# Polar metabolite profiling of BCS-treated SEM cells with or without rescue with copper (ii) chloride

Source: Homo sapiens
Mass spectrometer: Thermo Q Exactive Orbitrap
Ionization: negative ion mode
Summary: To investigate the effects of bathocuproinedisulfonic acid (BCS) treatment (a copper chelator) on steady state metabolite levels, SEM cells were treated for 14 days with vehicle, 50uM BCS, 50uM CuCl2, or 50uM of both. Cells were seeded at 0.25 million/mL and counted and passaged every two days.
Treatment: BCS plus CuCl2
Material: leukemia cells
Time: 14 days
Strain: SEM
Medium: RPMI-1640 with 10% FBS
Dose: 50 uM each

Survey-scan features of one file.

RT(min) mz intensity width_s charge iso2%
9.65 100.040 1.5e5 37 - -
9.65 226.018 1.3e5 4 - -
9.65 143.035 1.2e5 36 - -
9.67 659.233 4.0e5 5 1 -
9.67 102.020 6.0e5 21 - -
9.67 137.024 2.7e5 52 - -
9.67 98.025 2.6e5 37 - -
9.67 842.303 2.2e5 6 - -
9.67 139.040 2.1e5 16 - -
9.67 267.072 1.5e5 15 - -
9.67 92.022 1.3e5 21 - -
9.69 351.094 2.9e5 9 - -
9.70 162.041 1.0e6 22 - -
9.70 181.014 7.0e5 12 - -
9.70 695.249 3.7e5 7 1 5
9.70 131.035 3.1e5 21 - -
9.70 203.056 2.3e5 13 - -
9.70 878.315 1.9e5 6 - -
9.70 154.028 1.8e5 12 - -
9.70 220.046 1.3e5 38 - -
9.70 134.046 1.3e5 6 - -
9.70 578.032 1.1e5 16 1 -
9.72 534.160 1.2e5 6 1 -
9.72 152.012 1.3e6 13 - -
9.72 275.041 1.3e6 15 1 -
9.72 95.962 5.8e5 13 - -
9.72 183.030 2.1e5 19 - -
9.72 180.989 1.1e5 16 - -
9.75 78.959 1.8e6 12 - -
9.75 130.051 1.6e6 10 - -
9.75 280.036 1.5e6 10 1 -
9.75 168.043 1.4e6 13 - -
9.75 122.985 1.3e6 13 - -
9.75 548.190 6.6e5 7 1 3
9.75 427.126 4.9e5 9 1 -
9.75 242.080 4.4e5 12 - -
9.75 114.020 3.7e5 10 - -
9.75 218.035 3.3e5 10 - -
9.75 365.125 3.1e5 8 1 -
9.75 226.049 2.2e5 10 - -
9.75 178.036 2.2e5 10 - -
9.75 156.030 2.2e5 10 - -
9.75 144.030 2.0e5 49 - -
9.75 160.062 1.7e5 10 - -
9.75 278.047 1.5e5 10 - -
9.75 116.035 1.4e5 13 - -
9.75 449.107 1.4e5 10 - -
9.75 174.947 1.2e5 10 - -
9.75 336.075 1.2e5 15 - -
9.75 155.071 1.1e5 12 - -
9.76 644.181 1.1e5 9 - -
9.77 218.067 3.5e5 13 - -
9.77 228.064 2.7e5 13 - -
9.77 159.030 2.4e5 28 - -
9.77 731.260 2.3e5 7 - -
9.77 136.037 1.4e5 10 - -
9.77 201.982 1.2e5 18 - -
9.77 112.040 1.1e5 12 - -
9.80 283.067 4.2e5 13 - -
9.80 88.040 2.6e5 15 - -
9.80 131.083 1.9e5 12 - -
9.80 343.092 1.8e5 10 - -
9.80 243.051 1.5e5 27 - -
9.80 199.098 1.4e5 24 - -
9.80 187.098 1.3e5 15 - -
9.80 194.046 1.2e5 9 - -
9.82 232.925 1.1e5 12 - -
9.84 201.041 6.0e5 13 - -
9.84 300.049 4.9e5 10 - -
9.84 199.025 3.3e5 58 - -
9.84 259.057 2.4e5 9 - -
9.84 205.961 1.1e5 10 - -
9.86 391.089 4.5e5 28 1 -
9.87 134.047 4.7e5 19 - -
9.87 869.193 3.1e5 7 - -
9.87 203.020 2.7e5 15 - -
9.87 374.086 2.0e5 22 - -
9.87 209.009 1.9e5 13 - -
9.87 232.946 1.5e5 10 - -
9.87 708.106 1.4e5 10 - -
9.87 469.085 1.3e5 9 - -
9.87 183.103 1.1e5 12 - -
9.89 337.041 1.3e5 14 - -
9.89 689.129 2.6e5 10 1 -
9.89 186.953 2.3e5 12 - -
9.89 205.160 1.8e5 405 - -
9.91 686.126 1.7e6 12 1 13
9.92 202.036 2.0e5 10 - -
9.92 277.145 1.9e5 246 - -
9.92 252.526 1.8e5 10 - -
9.92 149.009 1.2e5 21 - -
9.92 173.082 1.1e5 22 - -
9.92 475.077 1.1e5 14 - -
9.94 489.075 1.7e5 11 - -
9.94 251.024 1.9e6 9 2 -
9.94 123.999 9.9e5 13 - -
9.94 525.037 6.8e5 14 1 12
9.94 154.996 3.1e5 9 - -
9.94 412.064 2.9e5 9 1 -
9.94 260.071 2.7e5 7 - -
9.94 563.986 2.5e5 12 - -
9.94 226.083 2.3e5 10 - -
9.94 197.057 2.1e5 12 - -
9.94 212.020 1.7e5 13 - -
9.94 319.079 1.7e5 13 - -
9.94 286.050 1.5e5 8 - -
9.94 459.065 1.5e5 12 - -
9.94 354.073 1.5e5 9 - -
9.94 106.996 1.4e5 19 - -
9.94 125.766 1.4e5 10 - -
9.94 181.992 1.3e5 16 - -
9.94 108.004 1.2e5 10 - -
9.94 303.045 1.2e5 15 - -
9.94 313.056 1.1e5 4 - -
9.94 179.046 1.0e5 7 - -
9.96 236.037 6.2e5 10 - -
9.96 558.976 1.6e5 11 - -
9.97 363.034 1.3e6 12 1 -
9.97 247.046 1.1e6 11 1 -
9.97 473.081 1.0e6 12 1 -
9.97 99.009 1.0e6 10 - -
9.97 148.033 7.4e5 10 - -
9.97 675.074 6.5e5 8 1 13
9.97 364.070 2.2e5 12 - -
9.97 175.018 1.8e5 10 - -
9.97 461.074 1.4e5 11 - -
9.97 213.186 1.4e5 87 - -
9.97 528.039 1.3e5 6 - -
9.97 320.042 1.3e5 10 - -
9.97 185.009 1.2e5 6 - -
9.97 394.992 1.2e5 9 - -
9.97 110.991 1.2e5 28 - -
9.97 334.126 1.2e5 12 - -
9.97 96.985 1.1e5 31 - -
9.97 96.009 1.0e5 25 - -
9.99 219.051 7.3e5 15 - -
9.99 381.047 5.7e5 25 1 -
9.99 203.056 2.9e5 10 - -
9.99 236.538 1.5e5 9 - -
9.99 476.084 1.3e5 12 - -
9.99 341.109 1.2e5 12 - -
9.99 697.056 1.2e5 12 - -
9.99 180.989 1.1e5 69 - -
10.02 125.024 4.6e5 13 - -
10.02 425.003 4.1e5 17 - -
10.02 261.061 3.6e5 19 - -
10.02 221.030 3.4e5 10 - -
10.02 259.009 2.6e5 7 - -
10.02 191.029 1.5e5 6 - -
10.02 122.991 1.2e5 22 - -
10.04 91.022 1.9e6 18 - -
10.04 319.040 1.3e5 9 - -
10.06 261.073 1.3e5 13 - -
10.07 383.064 6.3e5 21 - -
10.07 83.014 5.4e5 22 - -
10.07 441.070 1.6e5 19 - -
10.07 88.004 1.6e5 240 - -
10.07 717.067 1.4e5 15 - -
10.07 201.113 1.4e5 230 - -
10.09 148.033 1.5e6 7 - -
10.09 99.009 1.5e6 7 - -
10.09 85.029 1.4e6 22 - -
10.09 245.030 1.1e6 13 - -
10.09 390.037 8.0e5 20 - -
10.09 76.970 6.8e5 209 - -
10.09 382.080 2.9e5 15 - -
10.09 130.999 2.8e5 19 - -
10.09 217.016 2.5e5 22 - -
10.09 147.036 1.7e5 6 - -
10.09 259.022 1.6e5 7 - -
10.09 487.021 1.4e5 15 - -
10.09 139.023 1.3e5 96 - -
10.09 149.009 1.1e5 6 - -
10.11 584.125 2.9e5 10 1 -
10.11 443.014 2.7e5 17 - -
10.11 343.029 1.7e5 15 - -
10.11 408.047 2.1e6 17 - -
10.11 426.057 1.5e6 15 - -
10.11 423.039 4.4e5 11 1 -
10.11 133.014 4.0e5 12 - -
10.11 586.993 2.1e5 27 1 -
10.11 382.068 1.7e5 15 - -
10.11 225.040 1.6e5 9 - -
10.11 313.004 1.5e5 24 - -
10.11 361.040 1.5e5 15 - -
10.13 441.049 2.5e5 14 - -
10.13 405.029 2.5e5 12 1 -
10.13 246.034 1.0e5 9 - -
10.14 152.981 3.9e5 25 - -
10.14 566.114 1.9e5 12 - -
10.14 423.059 1.8e5 19 - -
10.14 520.990 1.1e5 14 - -
10.16 365.054 1.5e6 12 1 -
10.16 130.023 1.2e6 19 1 -
10.16 347.043 8.3e5 10 1 -
10.16 364.057 3.7e5 11 - -
10.16 73.029 3.4e5 30 - -
10.16 149.034 2.9e5 18 - -
10.16 294.994 2.7e5 33 - -
10.16 335.043 2.1e5 22 - -
